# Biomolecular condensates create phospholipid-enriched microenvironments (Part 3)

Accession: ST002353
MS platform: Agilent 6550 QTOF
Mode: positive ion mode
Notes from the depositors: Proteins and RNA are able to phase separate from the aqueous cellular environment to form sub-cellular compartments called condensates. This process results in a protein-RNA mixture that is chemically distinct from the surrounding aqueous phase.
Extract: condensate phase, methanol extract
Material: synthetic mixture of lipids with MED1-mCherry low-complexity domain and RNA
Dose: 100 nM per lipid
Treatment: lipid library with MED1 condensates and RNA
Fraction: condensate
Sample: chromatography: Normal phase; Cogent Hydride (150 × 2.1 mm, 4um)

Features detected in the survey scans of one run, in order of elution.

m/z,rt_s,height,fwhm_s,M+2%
60.044,859,1.2e4,23,-
291.266,860,1.2e4,19,-
309.206,871,1.5e4,31,-
235.171,876,1.6e4,214,-
147.113,884,2.5e4,11,-
279.160,884,1.5e4,8,-
261.108,896,1.9e4,121,-
335.233,907,1.6e4,13,-
279.160,914,1.7e4,18,-
306.130,940,2.9e4,120,-
296.106,944,1.6e4,18,-
131.082,946,2.3e4,32,-
119.082,949,2.6e4,16,-
629.153,976,3.5e4,51,-
943.225,978,7.0e3,11,-
630.156,982,9.5e3,32,-
277.251,982,7.3e3,11,-
352.155,984,1.6e4,36,-
224.208,984,7.5e3,8,-
407.073,985,1.2e4,43,-
177.088,985,7.8e3,20,-
366.170,988,2.6e4,46,-
393.057,988,7.5e3,8,-
323.185,994,6.8e3,24,-
185.165,995,2.4e4,43,-
332.104,996,1.3e4,45,-
328.112,1001,1.8e4,56,-
652.137,1002,7.4e3,51,-
177.088,1003,8.0e3,28,-
269.247,1003,6.9e3,65,-
651.134,1005,2.7e4,69,-
345.117,1007,1.5e4,51,-
227.159,1008,6.5e3,12,-
299.228,1010,4.9e3,6,-
412.281,1011,1.4e4,57,-
379.183,1011,1.1e4,38,-
368.255,1013,4.0e4,209,-
279.202,1013,1.4e4,239,-
630.156,1013,4.4e3,19,-
309.041,1014,1.3e4,72,-
